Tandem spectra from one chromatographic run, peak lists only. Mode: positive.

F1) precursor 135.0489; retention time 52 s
strong (>30%): 123.0016 118.9432 83.0509 112.0900 95.0883 97.9923 115.9676 133.0757 119.0495 115.0488
medium (5-30%): 103.9647

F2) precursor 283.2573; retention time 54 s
strong (>30%): 125.1343 247.2364 166.0944 238.1673 213.1811 191.1829 111.1144 249.2182 257.2506 241.2334 213.0736 185.1535 264.0913 243.2283

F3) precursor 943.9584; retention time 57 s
strong (>30%): 631.2783 748.9000 221.7684 251.1163 261.1528 782.4265 176.0612 826.8083 338.6631 711.5558 708.3580 658.7241 379.2515 759.0212

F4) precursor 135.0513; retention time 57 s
strong (>30%): 135.0539 83.5049 87.7890

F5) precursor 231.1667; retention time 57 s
strong (>30%): 184.1027 183.1210 229.0989 191.9376 187.1397 208.0167 229.2194 154.0300 214.7619 229.1199 171.0610 229.1561

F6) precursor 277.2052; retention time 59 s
strong (>30%): 230.2241 261.2238 243.2438 251.8930 259.0666 214.8758 234.1180

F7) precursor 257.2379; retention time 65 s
strong (>30%): 237.2172 219.2119 167.1403 183.0029 188.0506 191.0841 109.1138 181.0909 198.9580 220.2188
medium (5-30%): 238.2291 255.1257 179.1809 137.1382

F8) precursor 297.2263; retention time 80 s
strong (>30%): 257.2464 257.0297 258.2501 103.0565 273.1627
medium (5-30%): 249.1270 279.1624 166.0866 237.2177 219.2300 227.1989 239.2336 229.1139 295.1270

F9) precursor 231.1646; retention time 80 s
strong (>30%): 229.2108 229.2314 103.0807 147.9939 183.1102 213.0357 193.9613 112.9937 108.0620 181.8654 116.0693 213.0793 184.1135 229.1576

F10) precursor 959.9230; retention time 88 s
strong (>30%): 815.4537 684.3154 872.0507 724.4249 713.9686 501.1599 728.8834 676.9939 702.3641 302.1228 593.0891 944.0004 856.2828 374.7997

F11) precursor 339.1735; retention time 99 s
strong (>30%): 337.1031 337.2616 87.9998 118.0632 302.1433 281.1412 287.8822 278.1889 324.1706 299.1478
medium (5-30%): 276.1841 156.8151 239.7640 240.1833

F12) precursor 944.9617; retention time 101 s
strong (>30%): 599.3301 521.4116 689.1464 824.0713 811.5325 818.3848 547.1224 854.8580 688.4307 187.0558 928.0726 412.8897 810.2516
medium (5-30%): 690.0558

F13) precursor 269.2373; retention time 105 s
strong (>30%): 229.2150 267.1571 211.2183 137.1240 178.9276
medium (5-30%): 175.9979 251.2395 229.0026 243.2313 210.1551 197.9959

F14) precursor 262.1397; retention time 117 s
strong (>30%): 134.0488 198.1194 174.0837 203.0296 132.1006 201.1706 230.0582 120.8677 242.1496 130.0692 244.1069 245.1226 245.0821 136.0820

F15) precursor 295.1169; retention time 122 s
strong (>30%): 257.2438 120.0756 136.0780 166.0827 232.1214 97.0978 163.1475 234.9683 185.1114 239.2357 221.1201 182.0754 252.0130 143.1077

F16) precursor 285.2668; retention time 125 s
strong (>30%): 237.2287 265.2508 122.1052 131.0858 107.0837 173.1501 197.1233 243.2262 254.2458 219.1803 242.9865 265.1471 257.2473 283.1208

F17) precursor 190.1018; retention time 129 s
strong (>30%): 144.1040 107.0900 134.0512 142.1192

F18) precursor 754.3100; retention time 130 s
strong (>30%): 110.0679 670.8973 316.1830 752.3362 754.3192 177.0584 623.0698 751.3430 525.8287 749.9906 469.9080 541.1782 613.1288 506.9244

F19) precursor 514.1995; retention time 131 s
strong (>30%): 235.0868 505.2122 496.7189 431.6774 409.6722 139.0442 300.1163 385.1234 413.1723 440.7017 505.7062 327.0729 441.1906 399.2095

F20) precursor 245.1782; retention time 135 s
strong (>30%): 243.1838 197.1270 214.0977 102.1273 243.1043 184.0274 102.0971 177.9760 207.0622 181.9999 150.0521 195.1109 237.1152 187.0638

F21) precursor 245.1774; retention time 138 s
strong (>30%): 132.1037 114.0562 188.0723 197.9708 189.1328 227.0822 101.9443 174.9882 210.9582 122.0851 243.1252 187.1182 202.9954 236.2639

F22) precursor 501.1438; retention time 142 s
strong (>30%): 428.0950 196.0347 498.2433 499.2401 428.0291 488.2380 291.7041 362.0063 387.1723 490.9729 496.4699 263.0539 264.0912 283.0634

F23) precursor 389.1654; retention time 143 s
strong (>30%): 389.1702 275.1696 270.1348 284.1560 334.1255 228.0426 152.1019 317.8197 322.0919 387.2153 216.1465 208.1545
medium (5-30%): 213.0792 227.0818

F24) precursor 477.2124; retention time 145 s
strong (>30%): 209.0809 474.2758 193.0894 445.7215 152.0401 374.7346 422.1780 451.4503 194.9830 305.1090 185.0873 460.2977 178.0716 192.1033

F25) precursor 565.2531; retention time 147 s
strong (>30%): 375.1043 497.7661 505.2989 402.1815 211.0593 488.1901 294.7786 544.1639 116.0716 505.0439 563.1317 335.0943 246.8861 354.2290

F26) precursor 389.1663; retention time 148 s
strong (>30%): 321.1713 387.1687 167.0397 341.1843 161.0873 320.0701 386.1472 118.0657 232.0544 361.1209 97.0979 98.9838 199.1430 269.7885

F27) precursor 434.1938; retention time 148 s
strong (>30%): 415.2570 416.2566 188.0695 327.1556 373.1101 421.5114 213.1405 407.3067 284.1194 431.1811 131.0879 432.2874 293.1747 415.2055

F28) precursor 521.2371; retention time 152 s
strong (>30%): 512.0499 519.2206 516.7491 391.1223 291.1572 309.1688 503.3052 480.4677 197.1259 222.1365 241.0541 519.3720 281.0846 285.1334

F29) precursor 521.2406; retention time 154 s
strong (>30%): 478.9945 102.0448 407.6684 495.4864 172.2136 334.1477 407.1260 369.2144 281.1348 242.9987 504.1899 286.0551 369.0079 387.1727

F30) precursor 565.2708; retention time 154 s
strong (>30%): 502.7207 200.1020 533.1517 307.1565 406.1668 442.5209 311.1950 520.9883 491.1541 176.1168 239.1667 563.1583 463.2271 193.0948

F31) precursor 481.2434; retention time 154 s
strong (>30%): 478.2389 469.9596 241.2922 223.1225 476.2324 386.1629 369.1915 309.2424 326.9541 292.1464 359.7229 119.0431 478.5590 246.0518

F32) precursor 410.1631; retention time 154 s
strong (>30%): 407.1943 278.1560 125.0631 313.1995 166.9960 353.2183 225.1935 251.1008 408.1427 367.1407 133.0872 321.2205 323.1686 388.7918

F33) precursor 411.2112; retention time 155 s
strong (>30%): 409.1781 411.2102 349.1866 187.1129 269.0929 345.2036 137.0775 348.1274 199.1011 335.0218 247.0959 110.0701 326.6522 391.1819

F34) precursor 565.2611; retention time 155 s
strong (>30%): 233.0840 524.8163 499.1619 307.1482 412.1456 562.2051 167.0939 538.2332 544.2759 247.9727 462.3199 387.0908 265.1439 444.0593

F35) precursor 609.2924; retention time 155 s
strong (>30%): 591.3364 136.0820 313.2104 351.6941 353.2037 316.9021 351.1755 379.0158 245.0322 553.5787 311.1461 593.1237 409.1731 606.2246

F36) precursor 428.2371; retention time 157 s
strong (>30%): 412.2220 353.1024 365.1603 420.7313 213.0359 426.2193 313.1855 130.0600 147.0827 314.2148 205.0907 241.0635 193.0423 201.1253

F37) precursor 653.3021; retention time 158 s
strong (>30%): 623.2733 309.1410 566.9052 342.1224 346.0728 619.0767 213.1405 565.1485 631.0339 410.1718 547.7075 566.1804 578.1106 335.1636

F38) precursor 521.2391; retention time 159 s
strong (>30%): 366.1422 466.9012 288.8864 331.1530 375.1236 265.1436 376.2076 299.9887 404.1757 425.1971 225.1069 500.5008 389.1883 241.0295

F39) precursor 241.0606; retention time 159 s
strong (>30%): 239.0869 207.1309 181.0466 144.1000 239.1267 159.0652
medium (5-30%): 125.0965 167.1401 154.8166 159.9720 202.9869 97.9647 160.0709 206.0667

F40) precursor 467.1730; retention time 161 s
strong (>30%): 343.0876 422.9346 435.0332 402.6965 458.0242 464.2857 149.8935 197.0588 229.0147 397.1322 249.1217 345.0923 465.1696 236.0925

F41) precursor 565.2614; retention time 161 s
strong (>30%): 561.7374 413.4837 345.1256 317.1711 324.1207 191.0839 549.3063 385.3615 563.0920 215.1384 562.3744 283.1440 348.1010 405.2006

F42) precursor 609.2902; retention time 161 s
strong (>30%): 352.2127 571.8062 484.1920 548.5229 279.1793 209.1206 286.7961 523.6628 161.1100 571.2447 545.4600 408.1829 367.1406 459.2305

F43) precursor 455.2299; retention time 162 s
strong (>30%): 453.2259 111.0452 453.1979 381.8608 453.7066 394.7994 447.9157 359.0700 378.1942 217.0724 223.1313 239.1512 261.1261 278.1094

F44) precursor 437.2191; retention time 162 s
strong (>30%): 409.8733 376.1803 427.1938 159.0928 189.1190 434.2654 391.1971 430.4704 324.1027 253.1042 325.2180 415.2094 385.2637 402.1534

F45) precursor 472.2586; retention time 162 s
strong (>30%): 455.2445 456.2722
medium (5-30%): 271.1205 448.1541 470.2399 256.1244 435.7059 183.0888 198.9997 353.6933 371.2324 464.1312 252.9966 470.7407

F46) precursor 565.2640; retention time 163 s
strong (>30%): 562.9691 530.2188 468.1662 323.1395 548.3316 319.1448 293.1234 508.2154 547.3359 326.1411 319.1128 551.2670 239.1389 385.2363

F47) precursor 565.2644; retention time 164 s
strong (>30%): 563.2477 552.2723 298.9209 531.8930 281.1347 324.1457 333.1442 561.9967 307.1075 391.9099 266.1524 510.2680 344.6598 325.1324

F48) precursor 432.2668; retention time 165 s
strong (>30%): 415.2537
medium (5-30%): 423.4424 416.2580 300.1784 424.7171 421.0009 288.1393 423.1722 242.1525 247.1396 120.0790 296.2019 166.0894 377.2314

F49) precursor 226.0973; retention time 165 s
strong (>30%): 133.0987 186.9821 202.0890 203.0578 155.1065 181.0934 109.1012 183.1266 224.1200 207.9797 206.0324 163.0155 206.1438 175.1488

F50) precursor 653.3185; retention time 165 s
strong (>30%): 514.7335 600.1043 466.2822 553.2038 488.1287 176.0270 185.0168 324.1352 521.2725 562.2094 245.8303 261.0952 364.3090 487.2452

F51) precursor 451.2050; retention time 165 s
strong (>30%): 393.2115 276.8961 445.6710 393.1839 93.9236 371.1867 296.0375 141.9601 342.7413 267.1308 265.1372 307.1216 392.1269 409.1648

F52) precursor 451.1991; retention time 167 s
strong (>30%): 326.1198 378.1249 369.0425 311.2092 209.1205 322.1389 436.2008 448.2378 372.2305 418.9738 136.0703 144.1168 393.2097 277.1164

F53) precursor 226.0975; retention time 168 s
strong (>30%): 141.9576 185.0545 155.0692 209.1564 167.1477 183.0968 208.1603 152.9524 157.0857 165.0878 223.0926 143.9613 207.1364 193.0809

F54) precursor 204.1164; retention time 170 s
strong (>30%): 158.1152 132.1038 184.1026 131.0877
medium (5-30%): 169.1244 202.1848 118.0633 108.0888 173.0528 130.9647 129.0675 157.8898

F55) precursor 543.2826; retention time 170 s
strong (>30%): 261.1287 181.0513 362.0476 423.1918 450.7517 222.1362 243.0727 177.0957 434.6756 523.2544 169.0442 242.9424 529.7554 228.1266

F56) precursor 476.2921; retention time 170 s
strong (>30%): 459.2809 460.2803 329.0695
medium (5-30%): 429.0835 224.8826 463.2820 158.0475 133.0873 392.1025 249.0702 264.0812 371.2320 177.1190 233.1684

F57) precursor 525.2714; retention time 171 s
strong (>30%): 522.2626 523.2672 344.1128 523.1899 98.8590 467.1286
medium (5-30%): 512.8334 319.0948 390.8071 469.6527 285.1466 425.1555 441.6667 488.2115

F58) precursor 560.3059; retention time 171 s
strong (>30%): 543.3054 507.1656 557.2089 558.4396
medium (5-30%): 244.0886 557.7766 250.8230 478.7325 303.1231 324.0093 238.1610 78.0937 207.0303 544.3061

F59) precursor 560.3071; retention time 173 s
strong (>30%): 543.3010
medium (5-30%): 544.3081 133.0880 558.4973 437.2201 455.2560 468.2660 545.3140 554.5064 283.1711 408.6580 305.1586 125.0565 351.1830

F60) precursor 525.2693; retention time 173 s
strong (>30%): 523.2810 522.2579 523.7656 291.0795 459.4870 283.2147 307.1080 127.0229 140.0483 244.1514 239.0777 217.0903 515.7686 189.0892

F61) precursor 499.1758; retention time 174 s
strong (>30%): 280.1282 354.0833 426.2324 448.2043 343.1077 423.1930 496.7548 466.1881 281.1322 181.0453 304.0636 454.1101 255.0716 267.1180

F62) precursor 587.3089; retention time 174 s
strong (>30%): 494.6632 481.2753 584.7678 579.6245 376.7563 521.2857 580.0318 516.2975 406.2314 475.5817 304.1330 575.0621 269.2170 99.0414

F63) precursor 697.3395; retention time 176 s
strong (>30%): 694.1133 274.1477 410.1883 105.0320 682.9373 416.2287 593.2256 143.9735 195.8400 344.0915 238.0817 522.0797 694.7375 235.0602

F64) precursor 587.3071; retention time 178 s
strong (>30%): 305.1627 344.2206 480.1716 205.1507 221.1441 585.6148 155.0669 260.9024 297.0316 554.9233 237.1182 188.0396 306.1946 123.0437

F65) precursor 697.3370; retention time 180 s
strong (>30%): 603.4884 478.2678 282.0703 186.0852 431.3098 353.1439 305.1648 385.1237 268.1046 469.1623 571.6546 636.3152 582.2197 205.0880

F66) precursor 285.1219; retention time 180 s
strong (>30%): 219.2068 169.0860 171.0587 209.0864 283.1175 177.1592 266.1788 159.1031 283.1454 126.1316 270.1649 258.1035 247.9414 153.0191

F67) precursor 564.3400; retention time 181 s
strong (>30%): 547.3320 540.9889 491.9005 333.2501 505.1116 313.6897
medium (5-30%): 230.0704 557.2798 239.1301 307.1534 383.1888 130.9651 137.0613 249.1526

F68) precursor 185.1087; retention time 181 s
strong (>30%): 143.9957 139.0350 145.1030 163.1147 121.1064 142.9604 164.8121 177.9761 159.9729

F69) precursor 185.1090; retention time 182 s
strong (>30%): 163.1120 162.0046 141.9643 125.9840 146.1043 137.0914 114.9614 142.0455 167.1067
medium (5-30%): 143.9997 97.9675 183.1212

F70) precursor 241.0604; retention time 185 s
strong (>30%): 181.0481 239.0894 209.0918
medium (5-30%): 88.9678 193.0699 108.0869 131.0856 103.0565 199.0980 153.0214 120.8566 102.9555 111.0808 209.1321

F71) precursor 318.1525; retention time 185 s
strong (>30%): 260.1054 209.0515 271.1042 258.0839 295.0997 182.0238 144.0760 316.1757 221.9911 253.1232 316.2076 285.0728 316.1226 180.8469

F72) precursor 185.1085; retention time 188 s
strong (>30%): 166.8343 145.1030 155.0299 163.1123 125.0633 127.0913 141.9603 144.9952 168.1119 115.0064 143.9569
medium (5-30%): 95.9756

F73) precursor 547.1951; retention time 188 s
strong (>30%): 545.2893 526.9893 267.1542 274.1874 540.6328 488.9564 163.0208 544.3412 444.1812 296.1886 505.2729 545.3401 265.1570 537.9750

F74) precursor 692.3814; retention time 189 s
strong (>30%): 407.2184 675.3813 624.5112 676.3925 591.2729 655.8569 196.9192 131.1199 532.0585 318.7256 664.0889 615.6842 138.0742 381.7132

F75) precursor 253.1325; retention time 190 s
strong (>30%): 251.1260 200.0794 121.1040 139.1122 154.9974 220.9664 221.1499 237.1504 149.1342 112.9938 115.1172 153.1298 219.2154 233.0807

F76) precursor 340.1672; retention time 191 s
strong (>30%): 277.1174 221.1406 283.1770 337.6670 211.1167 287.1665 305.1569 195.0270 267.1530 274.1403 338.6627 338.1698 279.2320 133.0908

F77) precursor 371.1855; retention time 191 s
strong (>30%): 133.1002 261.1365 252.1325 137.0981 186.0890 208.1014 287.1430 230.1109 367.1972 349.6841 316.1718 209.1116 349.1782 214.1209

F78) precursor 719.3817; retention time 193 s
strong (>30%): 394.2100 717.3655 432.7028 323.2538 309.1055 715.3353 689.0347 716.3417 604.2010 281.0610 518.1158 559.1876 136.0817 465.1175

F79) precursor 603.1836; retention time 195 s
strong (>30%): 600.3209 489.3335 601.0447 209.0504 530.1771 601.5572 168.0649 326.2379 327.6774 225.1335 285.0861 306.1279 492.2348 547.8186

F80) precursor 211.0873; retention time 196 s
strong (>30%): 153.0583 107.9338 150.0300 133.1238 209.0780 178.9995 87.9774 145.0260 96.0339 103.0605 98.9363 129.8852 167.1426 91.0543

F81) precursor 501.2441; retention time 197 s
strong (>30%): 498.2445 490.2704 499.4857 499.2307 499.1878 438.5312 494.9190 152.0995 229.1260 437.7396 490.7524 498.2185 403.2076 461.0575

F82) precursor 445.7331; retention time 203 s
strong (>30%): 437.2306
medium (5-30%): 436.8952 373.2103 197.1049 284.1598 443.6816 263.1550 437.7490 318.6582 439.2372 177.1054 431.2103 181.0506 313.1679

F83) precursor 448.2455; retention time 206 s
strong (>30%): 241.1313 129.0582 243.1257 400.9807 437.2609 249.1584 435.8636 133.0854 329.1925 393.1125 426.1573 393.1993 396.2242 445.2253

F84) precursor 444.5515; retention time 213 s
strong (>30%): 442.8912 393.2074 89.9939 233.0686 222.1188 401.1803 133.0872 151.1046 185.0845 287.1507 429.3606
medium (5-30%): 424.9837 201.1112 372.8680

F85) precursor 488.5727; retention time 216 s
strong (>30%): 485.7611 381.8569 393.2113 481.9382 313.8443 155.0710 437.2444 166.0842 210.1003 430.1567 336.8416 481.2603 466.8924 480.2540

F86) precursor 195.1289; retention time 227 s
strong (>30%): 175.1095 163.0563 176.9685 135.0561 129.0588 153.0586 166.0536 147.0780 108.0560 177.1327 193.1204 135.0809 110.0033 151.1048

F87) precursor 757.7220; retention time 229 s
strong (>30%): 754.7518 306.1670 215.1417 754.2621 199.1742 712.5824 756.0543 752.8830 110.0722 273.0876 639.3263 755.7473 638.8181 658.5416

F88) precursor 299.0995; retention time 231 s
strong (>30%): 257.2459 257.1034 215.1474 265.1762 161.0470 247.0771 192.9650 219.1125 227.1782 126.0645 206.1268 145.0981 154.0845 256.1988

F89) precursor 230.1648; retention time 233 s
strong (>30%): 212.1643 194.1543 200.0682 184.1650 195.1525 228.2293
medium (5-30%): 206.9426 153.0855 211.1461 214.1675 213.1660 150.1349 214.1121 209.9533

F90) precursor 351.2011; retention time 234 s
strong (>30%): 349.1872 183.8520 147.1217 257.1068 349.0602 280.1415 178.9758 312.8266 331.1786 151.0803 295.1515 305.6935 119.0845 235.1274

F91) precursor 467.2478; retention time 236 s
strong (>30%): 465.2411 349.1754 465.1928 215.0511 352.2019 222.0864 267.1538 309.1657 266.1560 299.1140 405.2572 423.1807 198.9888 431.2271

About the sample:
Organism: Homo sapiens
MS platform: maXis
Preparation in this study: Skin swabs extracted in 50% ethanol, analysed by LC-MS/MS on a Bruker maXis qTOF.
This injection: material: facial skin swab; time: day 4
Project: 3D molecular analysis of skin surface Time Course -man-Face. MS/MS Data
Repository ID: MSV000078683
